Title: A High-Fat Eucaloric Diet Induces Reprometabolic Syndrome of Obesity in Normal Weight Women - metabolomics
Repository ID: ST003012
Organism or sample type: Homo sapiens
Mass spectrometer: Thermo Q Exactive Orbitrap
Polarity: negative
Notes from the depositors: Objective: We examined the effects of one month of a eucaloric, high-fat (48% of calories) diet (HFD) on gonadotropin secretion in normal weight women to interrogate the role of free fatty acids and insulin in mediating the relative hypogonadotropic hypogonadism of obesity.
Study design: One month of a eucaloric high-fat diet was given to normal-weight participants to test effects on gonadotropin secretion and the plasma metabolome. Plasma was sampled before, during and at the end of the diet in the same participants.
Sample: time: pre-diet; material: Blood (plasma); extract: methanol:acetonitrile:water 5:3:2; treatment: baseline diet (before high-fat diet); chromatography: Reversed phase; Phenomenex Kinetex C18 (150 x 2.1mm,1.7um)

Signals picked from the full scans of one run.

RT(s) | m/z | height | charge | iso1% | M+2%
7 | 131.035 | 1.4e4 | - | - | -
7 | 115.002 | 1.3e4 | - | - | -
9 | 118.926 | 1.6e5 | - | - | -
9 | 131.035 | 1.3e4 | - | - | -
12 | 131.035 | 1.4e4 | - | - | -
13 | 94.983 | 1.8e4 | - | - | -
13 | 172.949 | 1.2e4 | - | - | -
14 | 145.051 | 2.3e4 | - | - | -
14 | 172.965 | 1.2e4 | - | - | -
16 | 115.002 | 1.4e4 | - | - | -
17 | 118.926 | 1.5e5 | - | - | -
21 | 115.002 | 1.4e4 | - | - | -
24 | 145.051 | 1.8e4 | - | - | -
24 | 115.002 | 1.4e4 | - | - | -
25 | 118.926 | 1.6e5 | - | - | -
25 | 144.974 | 1.2e4 | - | - | -
27 | 172.965 | 1.2e4 | - | - | -
28 | 216.853 | 2.2e5 | - | - | -
28 | 369.983 | 3.1e5 | - | - | -
28 | 380.999 | 3.3e5 | - | - | -
28 | 145.538 | 3.1e5 | - | - | -
28 | 368.985 | 2.2e5 | - | - | -
28 | 693.015 | 2.0e5 | - | - | -
28 | 522.008 | 1.5e5 | 2 | 84 | -
28 | 697.511 | 1.4e5 | - | - | -
28 | 695.514 | 1.3e5 | - | - | -
28 | 317.991 | 1.2e5 | - | - | -
28 | 363.996 | 1.0e5 | - | - | -
28 | 445.969 | 8.6e4 | - | - | -
28 | 87.001 | 8.2e4 | - | - | -
29 | 303.003 | 3.8e5 | - | - | -
29 | 299.008 | 2.2e5 | - | - | -
29 | 259.013 | 2.1e5 | - | - | -
29 | 694.012 | 1.8e5 | - | - | -
29 | 420.010 | 1.3e5 | - | - | -
29 | 161.960 | 9.4e4 | - | - | -
29 | 370.980 | 8.7e4 | - | - | -
29 | 230.982 | 8.1e4 | - | - | -
29 | 687.027 | 3.2e5 | 2 | 80 | -
29 | 686.527 | 2.3e5 | - | - | -
29 | 257.008 | 1.4e5 | - | - | -
29 | 86.751 | 1.3e5 | - | - | -
29 | 214.025 | 1.3e5 | - | - | -
29 | 290.006 | 1.2e5 | - | - | -
29 | 689.025 | 9.1e4 | - | - | -
29 | 362.998 | 8.8e4 | - | - | -
29 | 143.959 | 6.8e4 | - | - | -
29 | 87.250 | 6.3e4 | - | - | -
29 | 871.516 | 5.7e4 | - | - | -
29 | 677.541 | 2.7e5 | - | - | -
29 | 123.543 | 2.7e5 | - | - | -
29 | 188.971 | 2.2e5 | - | - | -
29 | 356.993 | 2.1e5 | - | - | -
29 | 678.540 | 2.1e5 | - | - | -
29 | 229.984 | 1.4e5 | - | - | -
29 | 681.037 | 1.3e5 | 1 | 68 | -
29 | 192.503 | 8.0e4 | - | - | -
29 | 339.516 | 7.3e4 | - | - | -
30 | 670.053 | 2.0e5 | - | - | -
30 | 202.987 | 1.6e5 | - | - | -
30 | 412.983 | 1.1e5 | - | - | -
30 | 212.959 | 2.0e5 | - | - | -
30 | 345.026 | 1.8e5 | - | - | -
30 | 163.003 | 1.6e5 | - | - | -
30 | 659.570 | 1.5e5 | - | - | -
30 | 101.047 | 3.5e5 | - | - | -
30 | 327.015 | 3.4e5 | - | - | -
30 | 299.020 | 3.1e5 | - | - | -
30 | 172.008 | 2.8e5 | - | - | -
30 | 169.977 | 2.7e5 | - | - | -
30 | 130.032 | 2.4e5 | - | - | -
30 | 375.036 | 2.3e5 | - | - | -
30 | 82.258 | 2.2e5 | - | - | -
30 | 824.088 | 1.8e5 | - | - | -
30 | 256.001 | 1.8e5 | - | - | -
30 | 337.021 | 1.5e5 | - | - | -
30 | 361.020 | 1.4e5 | - | - | -
30 | 254.994 | 1.4e5 | - | - | -
30 | 298.011 | 1.3e5 | - | - | -
30 | 257.022 | 1.3e5 | - | - | -
30 | 97.967 | 1.2e5 | - | - | -
30 | 240.043 | 1.2e5 | - | - | -
30 | 73.231 | 1.2e5 | - | - | -
30 | 259.057 | 9.2e4 | - | - | -
31 | 273.073 | 4.1e5 | - | - | -
31 | 171.000 | 3.2e5 | - | - | -
31 | 951.158 | 3.1e5 | - | - | -
31 | 202.095 | 3.1e5 | - | - | -
31 | 271.025 | 2.6e5 | - | - | -
31 | 283.026 | 1.8e5 | - | - | -
31 | 305.063 | 1.7e5 | - | - | -
31 | 321.042 | 1.7e5 | - | - | -
31 | 211.987 | 1.5e5 | - | - | -
31 | 332.028 | 1.4e5 | - | - | -
31 | 183.993 | 1.4e5 | - | - | -
31 | 140.002 | 1.4e5 | - | - | -
31 | 651.080 | 1.4e5 | - | - | -
31 | 263.010 | 1.4e5 | - | - | -
31 | 229.047 | 1.3e5 | - | - | -
31 | 269.009 | 1.3e5 | - | - | -
31 | 268.055 | 1.2e5 | - | - | -
31 | 387.036 | 1.1e5 | - | - | -
31 | 228.990 | 1.1e5 | - | - | -
31 | 969.131 | 9.1e4 | - | - | -
31 | 683.035 | 8.6e4 | - | - | -
31 | 73.230 | 8.0e4 | - | - | -
31 | 197.000 | 7.2e4 | - | - | -
31 | 114.970 | 6.0e4 | - | - | -
31 | 112.936 | 3.9e5 | - | - | -
31 | 583.174 | 3.7e5 | - | - | -
31 | 330.095 | 3.5e5 | - | - | -
31 | 486.060 | 3.3e5 | 2 | 61 | -
31 | 88.039 | 3.3e5 | - | - | -
31 | 354.994 | 3.0e5 | - | - | -
31 | 100.039 | 2.9e5 | - | - | -
31 | 129.018 | 2.6e5 | - | - | -
31 | 97.958 | 1.4e5 | - | - | -
31 | 719.094 | 1.3e5 | - | - | -
31 | 323.001 | 1.3e5 | - | - | -
31 | 176.992 | 1.2e5 | - | - | -
31 | 649.046 | 1.2e5 | - | - | -
31 | 563.116 | 1.2e5 | - | - | -
31 | 98.963 | 1.1e5 | - | - | -
31 | 129.066 | 8.1e4 | - | - | -
31 | 627.091 | 7.7e4 | - | - | -
31 | 207.014 | 3.6e5 | - | - | -
31 | 231.062 | 3.3e5 | - | - | -
31 | 495.049 | 2.9e5 | - | - | -
31 | 605.144 | 2.7e5 | - | - | -
31 | 102.018 | 2.7e5 | - | - | -
31 | 661.066 | 2.6e5 | 1 | 35 | 62
31 | 194.927 | 2.4e5 | - | - | -
31 | 545.105 | 2.3e5 | - | - | -
31 | 320.012 | 2.1e5 | - | - | -
31 | 209.030 | 1.8e5 | - | - | -
31 | 152.046 | 1.8e5 | - | - | -
31 | 155.045 | 1.8e5 | - | - | -
31 | 365.992 | 1.8e5 | - | - | -
31 | 352.015 | 1.7e5 | - | - | -
31 | 144.545 | 1.6e5 | - | - | -
31 | 496.046 | 1.6e5 | 2 | 59 | -
31 | 543.038 | 1.5e5 | - | - | -
31 | 247.057 | 1.4e5 | - | - | -
31 | 131.001 | 1.4e5 | - | - | -
31 | 197.056 | 1.3e5 | - | - | -
31 | 161.011 | 1.2e5 | - | - | -
31 | 107.029 | 1.2e5 | - | - | -
31 | 316.993 | 1.2e5 | - | - | -
31 | 132.867 | 9.9e4 | - | - | -
31 | 80.024 | 7.8e4 | - | - | -
31 | 368.042 | 7.7e4 | - | - | -
32 | 173.056 | 2.2e5 | - | - | -
32 | 168.835 | 2.0e5 | - | - | -
32 | 391.009 | 1.7e5 | - | - | -
32 | 462.068 | 1.7e5 | - | - | -
32 | 171.077 | 1.5e5 | - | - | -
32 | 144.029 | 1.2e5 | - | - | -
32 | 420.927 | 1.2e5 | - | - | -
32 | 254.982 | 8.4e4 | - | - | -
32 | 208.857 | 7.8e4 | - | - | -
32 | 170.832 | 3.2e5 | - | - | -
32 | 402.954 | 2.9e5 | - | - | -
32 | 229.083 | 1.7e5 | - | - | -
32 | 206.860 | 1.1e5 | - | - | -
32 | 150.888 | 9.9e4 | - | - | -
32 | 362.999 | 9.0e4 | - | - | -
32 | 727.981 | 8.9e4 | - | - | -
32 | 430.988 | 7.8e4 | - | - | -
32 | 378.019 | 2.8e5 | 2 | 32 | -
32 | 757.043 | 2.6e5 | - | - | -
32 | 411.031 | 2.3e5 | - | - | -
32 | 772.009 | 1.4e5 | - | - | -
32 | 775.014 | 1.3e5 | - | - | -
32 | 126.030 | 1.2e5 | - | - | -
32 | 386.977 | 1.2e5 | - | - | -
32 | 367.005 | 9.9e4 | - | - | -
33 | 446.976 | 1.5e5 | - | - | -
33 | 710.010 | 1.1e5 | - | - | -
33 | 148.863 | 4.2e5 | - | - | -
33 | 206.869 | 4.1e5 | - | - | -
33 | 351.012 | 3.7e5 | - | - | -
33 | 194.946 | 3.0e5 | - | - | -
33 | 208.867 | 2.7e5 | - | - | -
33 | 176.935 | 1.9e5 | - | - | -
33 | 185.949 | 1.7e5 | - | - | -
33 | 129.029 | 1.7e5 | - | - | -
33 | 351.977 | 1.5e5 | - | - | -
33 | 445.979 | 1.3e5 | - | - | -
33 | 159.844 | 9.0e4 | - | - | -
33 | 268.871 | 8.1e4 | - | - | -
33 | 106.013 | 7.8e4 | - | - | -
33 | 539.949 | 7.1e4 | - | - | -
33 | 448.990 | 7.1e4 | - | - | -
33 | 176.022 | 6.3e4 | - | - | -
33 | 159.077 | 6.3e4 | - | - | -
34 | 85.999 | 3.9e5 | - | - | -
34 | 300.005 | 3.7e5 | - | - | -
34 | 125.945 | 3.6e5 | - | - | -
34 | 342.987 | 3.4e5 | - | - | -
34 | 355.985 | 3.4e5 | - | - | -
34 | 462.990 | 3.4e5 | - | - | -
34 | 340.000 | 2.5e5 | - | - | -
34 | 256.016 | 2.4e5 | - | - | -
34 | 331.481 | 2.4e5 | - | - | -
34 | 108.918 | 2.4e5 | - | - | -
34 | 217.083 | 2.4e5 | - | - | -
34 | 305.977 | 2.3e5 | - | - | -
34 | 464.986 | 2.2e5 | - | - | -
34 | 407.990 | 2.0e5 | - | - | -
34 | 368.985 | 2.0e5 | - | - | -
34 | 174.946 | 1.9e5 | - | - | -
34 | 460.993 | 1.8e5 | 1 | 50 | -
34 | 515.992 | 1.7e5 | - | - | -
34 | 149.044 | 1.6e5 | - | - | -
34 | 193.035 | 1.6e5 | - | - | -
34 | 415.948 | 1.6e5 | - | - | -
34 | 161.841 | 1.6e5 | - | - | -
34 | 383.485 | 1.6e5 | - | - | -
34 | 200.973 | 1.5e5 | - | - | -
34 | 98.972 | 1.4e5 | - | - | -
34 | 177.859 | 1.4e5 | - | - | -
34 | 382.486 | 1.3e5 | - | - | -
34 | 760.951 | 1.3e5 | - | - | -
34 | 489.491 | 1.2e5 | - | - | -
34 | 370.980 | 1.2e5 | - | - | -
34 | 386.989 | 1.2e5 | - | - | -
34 | 381.487 | 1.2e5 | - | - | -
34 | 384.484 | 1.1e5 | - | - | -
34 | 357.994 | 1.0e5 | - | - | -
34 | 196.894 | 1.0e5 | - | - | -
34 | 517.990 | 1.0e5 | - | - | -
34 | 485.978 | 9.6e4 | - | - | -
34 | 417.946 | 9.5e4 | - | - | -
34 | 149.011 | 9.3e4 | - | - | -
34 | 184.942 | 9.0e4 | - | - | -
34 | 488.493 | 8.9e4 | - | - | -
34 | 435.489 | 8.8e4 | - | - | -
34 | 437.486 | 8.4e4 | - | - | -
34 | 190.038 | 8.4e4 | - | - | -
34 | 275.481 | 8.0e4 | - | - | -
34 | 171.040 | 7.6e4 | - | - | -
34 | 513.996 | 7.4e4 | - | - | -
34 | 332.479 | 7.0e4 | - | - | -
34 | 307.974 | 6.5e4 | - | - | -
34 | 786.974 | 6.5e4 | - | - | -
34 | 226.004 | 5.6e4 | - | - | -
34 | 250.976 | 4.1e5 | - | - | -
34 | 354.986 | 4.0e5 | - | - | -
34 | 123.948 | 3.7e5 | - | - | -
34 | 246.982 | 3.5e5 | - | - | -
34 | 330.482 | 3.3e5 | - | - | -
34 | 299.986 | 3.0e5 | - | - | -
34 | 106.921 | 2.5e5 | - | - | -
34 | 327.486 | 1.9e5 | - | - | -
34 | 74.939 | 1.9e5 | - | - | -
34 | 432.976 | 1.8e5 | - | - | -
34 | 147.029 | 1.8e5 | - | - | -
34 | 227.985 | 1.7e5 | - | - | -
34 | 409.986 | 1.7e5 | - | - | -
34 | 463.988 | 1.6e5 | - | - | -
34 | 174.860 | 1.6e5 | - | - | -
34 | 164.835 | 1.4e5 | - | - | -
34 | 357.981 | 1.4e5 | - | - | -
34 | 688.997 | 1.4e5 | 1 | 65 | -
34 | 91.965 | 1.4e5 | - | - | -
34 | 124.990 | 1.3e5 | - | - | -
34 | 411.984 | 1.2e5 | - | - | -
34 | 252.974 | 1.2e5 | - | - | -
34 | 208.934 | 1.2e5 | - | - | -
34 | 441.972 | 1.1e5 | - | - | -
34 | 434.972 | 1.1e5 | - | - | -
34 | 375.985 | 1.1e5 | - | - | -
34 | 201.802 | 1.1e5 | - | - | -
34 | 410.985 | 1.1e5 | - | - | -
34 | 358.980 | 9.8e4 | - | - | -
34 | 490.490 | 9.7e4 | - | - | -
34 | 156.983 | 8.9e4 | - | - | -
34 | 176.858 | 8.5e4 | - | - | -
34 | 395.967 | 8.3e4 | - | - | -
34 | 487.975 | 8.3e4 | - | - | -
34 | 466.983 | 7.6e4 | - | - | -
34 | 302.981 | 7.4e4 | - | - | -
34 | 295.005 | 4.4e4 | - | - | -
34 | 328.485 | 3.4e5 | - | - | -
34 | 421.481 | 1.2e5 | - | - | -
34 | 189.040 | 1.1e5 | - | - | -
34 | 408.987 | 1.1e5 | - | - | -
34 | 110.916 | 9.1e4 | - | - | -
34 | 491.488 | 8.4e4 | - | - | -
34 | 458.997 | 7.7e4 | - | - | -
34 | 178.949 | 5.8e4 | - | - | -
34 | 173.081 | 5.0e4 | - | - | -
35 | 290.993 | 2.2e5 | - | - | -
35 | 180.859 | 2.2e5 | - | - | -
35 | 724.975 | 2.1e5 | - | - | -
35 | 160.061 | 2.0e5 | - | - | -
35 | 182.031 | 1.6e5 | - | - | -
35 | 286.026 | 1.4e5 | - | - | -
35 | 447.983 | 9.1e4 | - | - | -
35 | 726.972 | 7.0e4 | - | - | -
35 | 122.974 | 6.5e4 | - | - | -
35 | 762.949 | 6.5e4 | - | - | -
35 | 210.931 | 6.0e4 | - | - | -
35 | 303.013 | 5.4e4 | - | - | -
35 | 234.802 | 5.2e4 | - | - | -
35 | 157.862 | 3.7e5 | - | - | -
35 | 156.865 | 2.7e5 | - | - | -
35 | 151.873 | 2.2e5 | - | - | -
35 | 176.836 | 2.2e5 | - | - | -
35 | 96.921 | 1.9e5 | - | - | -
35 | 156.924 | 1.8e5 | - | - | -
35 | 167.996 | 1.8e5 | - | - | -
35 | 190.892 | 1.6e5 | - | - | -
35 | 335.982 | 1.6e5 | - | - | -
35 | 200.931 | 1.6e5 | - | - | -
35 | 178.858 | 1.5e5 | - | - | -
35 | 463.954 | 1.5e5 | - | - | -
35 | 191.055 | 1.4e5 | - | - | -
35 | 181.000 | 1.3e5 | - | - | -
35 | 198.934 | 1.2e5 | - | - | -
35 | 152.001 | 1.2e5 | - | - | -
35 | 369.983 | 1.1e5 | - | - | -
35 | 116.003 | 1.1e5 | - | - | -
35 | 192.889 | 1.0e5 | - | - | -
35 | 175.839 | 9.9e4 | - | - | -
35 | 139.025 | 9.8e4 | - | - | -
35 | 179.859 | 9.6e4 | - | - | -
35 | 224.007 | 9.1e4 | - | - | -
35 | 168.831 | 8.8e4 | - | - | -
35 | 728.980 | 8.3e4 | - | - | -
35 | 158.938 | 8.1e4 | - | - | -
35 | 118.000 | 7.7e4 | - | - | -
35 | 222.010 | 7.0e4 | - | - | -
35 | 366.985 | 6.4e4 | - | - | -
35 | 441.925 | 6.4e4 | - | - | -
35 | 330.016 | 6.3e4 | - | - | -
35 | 405.960 | 5.2e4 | - | - | -
35 | 215.010 | 4.1e4 | - | - | -
35 | 212.887 | 4.1e4 | - | - | -
35 | 266.947 | 4.1e5 | - | - | -
35 | 166.012 | 3.8e5 | - | - | -
35 | 141.066 | 3.4e5 | - | - | -
35 | 84.008 | 3.0e5 | - | - | -
35 | 204.994 | 3.0e5 | - | - | -
35 | 163.839 | 3.0e5 | - | - | -
35 | 439.928 | 3.0e5 | - | - | -
35 | 203.103 | 3.0e5 | - | - | -
35 | 139.870 | 2.9e5 | - | - | -
35 | 130.050 | 2.9e5 | - | - | -
35 | 165.836 | 2.6e5 | - | - | -
35 | 206.031 | 2.5e5 | - | - | -
35 | 112.998 | 2.5e5 | - | - | -
35 | 199.010 | 2.4e5 | - | - | -
35 | 195.050 | 2.1e5 | - | - | -
35 | 124.014 | 2.0e5 | - | - | -
35 | 140.045 | 1.3e5 | - | - | -
35 | 138.030 | 1.0e5 | - | - | -
35 | 96.019 | 9.1e4 | - | - | -
35 | 112.014 | 8.6e4 | - | - | -
35 | 710.980 | 7.5e4 | - | - | -
35 | 140.009 | 6.4e4 | - | - | -
35 | 65.997 | 5.5e4 | - | - | -
36 | 141.016 | 4.2e5 | - | - | -
36 | 401.954 | 4.2e5 | - | - | -
36 | 99.924 | 3.8e5 | - | - | -
36 | 187.009 | 2.3e5 | - | - | -
36 | 226.976 | 2.2e5 | - | - | -
36 | 187.041 | 1.8e5 | - | - | -
36 | 169.863 | 1.6e5 | - | - | -
36 | 172.946 | 1.6e5 | - | - | -
36 | 244.968 | 1.6e5 | - | - | -
36 | 173.962 | 1.4e5 | - | - | -
36 | 172.993 | 1.3e5 | - | - | -
36 | 403.950 | 1.2e5 | - | - | -
36 | 125.000 | 1.2e5 | - | - | -
36 | 241.973 | 1.0e5 | - | - | -
36 | 264.998 | 1.0e5 | - | - | -
36 | 189.988 | 8.2e4 | - | - | -
36 | 112.039 | 8.1e4 | - | - | -
36 | 99.007 | 7.4e4 | - | - | -
36 | 459.912 | 7.3e4 | - | - | -
36 | 119.024 | 6.7e4 | - | - | -
36 | 150.030 | 5.6e4 | - | - | -
36 | 120.019 | 5.2e4 | - | - | -
36 | 146.035 | 4.5e4 | - | - | -
36 | 135.970 | 4.2e5 | - | - | -
36 | 99.019 | 4.1e5 | - | - | -
36 | 112.984 | 4.1e5 | - | - | -
36 | 136.050 | 3.7e5 | - | - | -
36 | 122.035 | 3.6e5 | - | - | -
36 | 95.024 | 3.3e5 | - | - | -
36 | 146.982 | 3.3e5 | - | - | -
36 | 69.008 | 3.2e5 | - | - | -
36 | 98.965 | 3.1e5 | - | - | -
36 | 111.019 | 3.1e5 | - | - | -
36 | 125.034 | 3.0e5 | - | - | -
36 | 260.024 | 3.0e5 | - | - | -
36 | 127.000 | 2.9e5 | - | - | -
36 | 107.024 | 2.8e5 | - | - | -
36 | 165.040 | 2.4e5 | - | - | -
